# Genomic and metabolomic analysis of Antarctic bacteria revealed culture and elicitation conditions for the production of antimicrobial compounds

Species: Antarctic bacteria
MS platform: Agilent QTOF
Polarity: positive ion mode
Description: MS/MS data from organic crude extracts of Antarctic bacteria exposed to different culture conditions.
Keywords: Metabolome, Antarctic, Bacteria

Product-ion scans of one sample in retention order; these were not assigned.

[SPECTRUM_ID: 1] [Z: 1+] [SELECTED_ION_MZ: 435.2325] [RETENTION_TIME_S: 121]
127.040  1
155.149  2
157.100  2
203.095  1
219.007  1
221.097  1
251.054  1
251.996  1
277.126  1
326.131  1
376.133  1
391.237  1
399.209  1
401.190  2
401.208  2
402.206  1
403.016  3
403.079  1
404.025  1
417.213  1
418.242  1
420.069  1
435.237  100

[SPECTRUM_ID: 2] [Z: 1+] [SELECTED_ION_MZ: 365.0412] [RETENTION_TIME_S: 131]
59.006  15
80.987  42
89.012  6
115.035  8
116.996  9
133.035  5
137.078  9
175.025  7
238.028  10
239.091  16
300.009  100
300.316  7
307.090  8
312.011  6
339.965  4
365.045  16

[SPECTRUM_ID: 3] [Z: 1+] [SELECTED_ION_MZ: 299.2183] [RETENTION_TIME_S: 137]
57.064  100
107.077  9
110.103  18
116.052  20
119.079  37
171.088  26
213.097  42
227.167  16
257.040  42
271.122  14

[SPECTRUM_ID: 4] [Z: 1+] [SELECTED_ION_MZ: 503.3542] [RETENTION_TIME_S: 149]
121.064  10
375.238  2
449.318  1
503.360  100

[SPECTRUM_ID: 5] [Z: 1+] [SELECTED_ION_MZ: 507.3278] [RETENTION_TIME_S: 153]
52.992  4
67.007  4
68.016  2
81.020  1
82.113  1
83.001  3
95.034  2
96.046  1
97.019  4
98.026  3
110.023  1
111.034  6
112.036  7
139.060  3
142.053  11
155.040  2
155.060  6
156.066  1
157.063  1
169.070  3
171.051  6
184.093  3
186.068  3
200.092  2
214.111  2
228.121  2
230.095  7
243.102  3
272.140  1
311.184  3
381.185  2
382.173  3
421.204  3
422.196  2
505.137  1
507.321  100

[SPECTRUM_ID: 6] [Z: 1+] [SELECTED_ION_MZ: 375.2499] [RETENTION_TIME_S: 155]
57.059  100
68.010  18
82.017  24
95.076  23
110.045  13
111.027  11
119.072  14
164.006  23
209.117  19
275.151  16
300.115  8

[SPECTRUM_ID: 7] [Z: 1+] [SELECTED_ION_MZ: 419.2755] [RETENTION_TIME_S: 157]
63.005  1
72.082  2
85.095  2
86.099  10
89.054  7
98.028  3
239.163  3
249.025  1
292.111  1
293.121  1
308.174  2
377.255  2
419.271  100

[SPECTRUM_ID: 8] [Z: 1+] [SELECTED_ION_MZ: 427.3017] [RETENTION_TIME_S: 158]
133.090  1
151.143  1
227.127  1
271.154  3
305.108  1
411.311  3
412.310  1
427.302  100

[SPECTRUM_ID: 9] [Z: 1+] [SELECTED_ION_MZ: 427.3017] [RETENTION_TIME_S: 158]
85.104  1
89.060  1
109.099  3
111.078  1
133.081  2
165.097  1
169.218  1
209.106  1
227.137  1
271.151  3
272.148  2
385.216  2
413.305  1
424.513  1
427.303  100

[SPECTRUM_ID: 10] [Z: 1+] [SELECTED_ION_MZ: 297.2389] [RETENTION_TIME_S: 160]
185.135  13
202.066  5
210.218  26
297.239  100

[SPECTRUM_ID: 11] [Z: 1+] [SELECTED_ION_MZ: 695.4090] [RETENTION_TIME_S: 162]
253.156  9
528.125  4
579.314  7
592.368  6
636.399  1
680.422  7
689.536  13
695.410  100

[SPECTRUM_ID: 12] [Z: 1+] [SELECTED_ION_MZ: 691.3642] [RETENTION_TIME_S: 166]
641.698  1
647.371  2
691.370  100

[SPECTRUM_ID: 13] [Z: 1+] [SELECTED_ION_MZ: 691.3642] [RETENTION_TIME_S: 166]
69.071  2
95.010  2
109.099  2
140.069  2
175.146  4
189.062  2
193.057  1
233.051  2
257.022  1
313.184  5
314.201  3
331.200  1
339.343  2
340.163  2
357.177  8
358.176  2
369.806  1
376.187  2
399.249  1
479.261  6
480.265  2
480.290  1
481.302  5
482.289  1
505.239  3
549.226  3
570.932  2
635.372  1
639.342  1
645.451  2
647.380  21
648.383  12
649.401  1
650.382  2
651.396  1
691.370  100

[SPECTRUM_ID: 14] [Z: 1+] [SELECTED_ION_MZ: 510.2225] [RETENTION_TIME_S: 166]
73.027  12
154.165  16
179.080  19
387.118  21
427.832  9
454.214  16
492.144  11
496.250  9
510.227  100

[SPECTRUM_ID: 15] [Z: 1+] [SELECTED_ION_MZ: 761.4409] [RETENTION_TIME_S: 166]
388.688  2
515.287  5
524.263  2
567.226  2
677.216  3
677.403  4
677.429  3
678.374  2
679.416  47
680.426  16
696.351  5
707.352  2
743.555  2
761.443  100

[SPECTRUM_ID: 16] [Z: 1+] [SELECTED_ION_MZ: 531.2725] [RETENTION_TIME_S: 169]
111.044  8
119.085  100
120.089  12
133.064  9
235.151  6
261.113  7
307.130  5
398.207  5
411.172  7
412.192  5
531.272  81

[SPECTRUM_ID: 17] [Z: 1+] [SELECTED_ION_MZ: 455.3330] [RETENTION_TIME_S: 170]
455.335  100

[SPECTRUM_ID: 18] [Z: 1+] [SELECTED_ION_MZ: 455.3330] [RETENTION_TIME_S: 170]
168.000  1
412.116  1
455.338  100

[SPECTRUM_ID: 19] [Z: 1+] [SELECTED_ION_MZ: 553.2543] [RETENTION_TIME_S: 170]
157.081  1
177.118  2
203.101  1
327.198  3
403.349  1
443.132  2
517.351  1
518.941  1
537.344  3
549.872  1
550.456  1
553.256  100

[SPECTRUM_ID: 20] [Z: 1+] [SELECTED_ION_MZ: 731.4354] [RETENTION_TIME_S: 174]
176.940  1
323.038  1
330.301  1
370.308  1
374.429  1
385.226  1
453.221  1
472.920  1
476.313  2
499.296  1
531.956  1
665.368  1
713.403  4
713.462  2
714.414  1
717.078  2
727.225  1
728.168  1
731.441  100

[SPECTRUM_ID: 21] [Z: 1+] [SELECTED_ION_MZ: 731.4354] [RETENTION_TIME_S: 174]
117.097  1
154.079  1
172.976  1
237.107  1
247.168  1
308.101  1
309.099  2
353.161  1
398.226  2
398.248  1
422.516  1
435.228  2
436.243  1
512.831  2
664.461  1
685.299  1
691.560  2
713.422  7
714.426  1
715.372  1
727.795  1
731.436  100

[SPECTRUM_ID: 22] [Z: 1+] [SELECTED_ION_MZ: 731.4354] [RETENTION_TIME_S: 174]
87.045  4
219.176  3
350.192  2
395.135  2
403.238  4
435.230  2
436.179  4
517.312  2
617.337  2
675.369  4
679.419  3
687.457  3
691.441  2
713.418  45
714.427  23
715.440  3
715.555  2
731.440  100

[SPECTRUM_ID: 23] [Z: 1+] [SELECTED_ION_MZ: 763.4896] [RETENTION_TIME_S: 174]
233.172  29
344.361  37
447.296  17
505.358  100
661.681  26
681.314  36
684.421  32
695.445  56
719.468  59
719.505  34
721.055  20
737.518  32
746.163  17
754.747  17

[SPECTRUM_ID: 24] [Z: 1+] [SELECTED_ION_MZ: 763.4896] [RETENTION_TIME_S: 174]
192.937  98
197.137  29
226.947  78
233.173  43
286.685  30
387.304  69
397.206  62
415.177  24
480.003  19
505.162  34
517.320  69
517.791  24
523.163  18
525.182  19
544.226  40
561.231  22
561.882  62
563.230  30
567.311  29
579.240  100
581.230  49
586.327  18
627.820  35
637.290  32
719.458  38
730.293  80
730.700  38
731.444  39
745.483  19
746.456  75

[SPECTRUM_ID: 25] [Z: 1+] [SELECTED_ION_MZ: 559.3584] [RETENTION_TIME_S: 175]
119.084  1
507.254  1
557.404  1
559.360  100

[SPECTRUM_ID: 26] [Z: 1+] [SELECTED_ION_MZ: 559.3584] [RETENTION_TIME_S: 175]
57.072  1
86.097  3
133.065  2
147.121  3
276.119  1
311.194  1
341.301  2
411.201  1
419.096  1
425.277  1
489.248  1
503.287  1
515.332  1
556.809  1
557.062  1
559.359  100

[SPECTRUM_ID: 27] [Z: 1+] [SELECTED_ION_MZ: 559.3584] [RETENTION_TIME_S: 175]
85.027  15
117.954  2
119.084  13
135.076  4
180.146  6
184.128  5
251.087  7
261.096  4
294.023  4
321.207  2
425.284  9
426.279  25
444.311  3
458.378  2
516.396  10
531.310  7
556.507  4
559.356  100

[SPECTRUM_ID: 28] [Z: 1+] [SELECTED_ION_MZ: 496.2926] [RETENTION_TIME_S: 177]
412.321  100

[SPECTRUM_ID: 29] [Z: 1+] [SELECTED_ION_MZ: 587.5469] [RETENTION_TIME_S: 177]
587.550  100
587.753  1

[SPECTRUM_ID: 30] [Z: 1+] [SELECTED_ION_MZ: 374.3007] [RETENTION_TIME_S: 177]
374.233  3
374.300  100
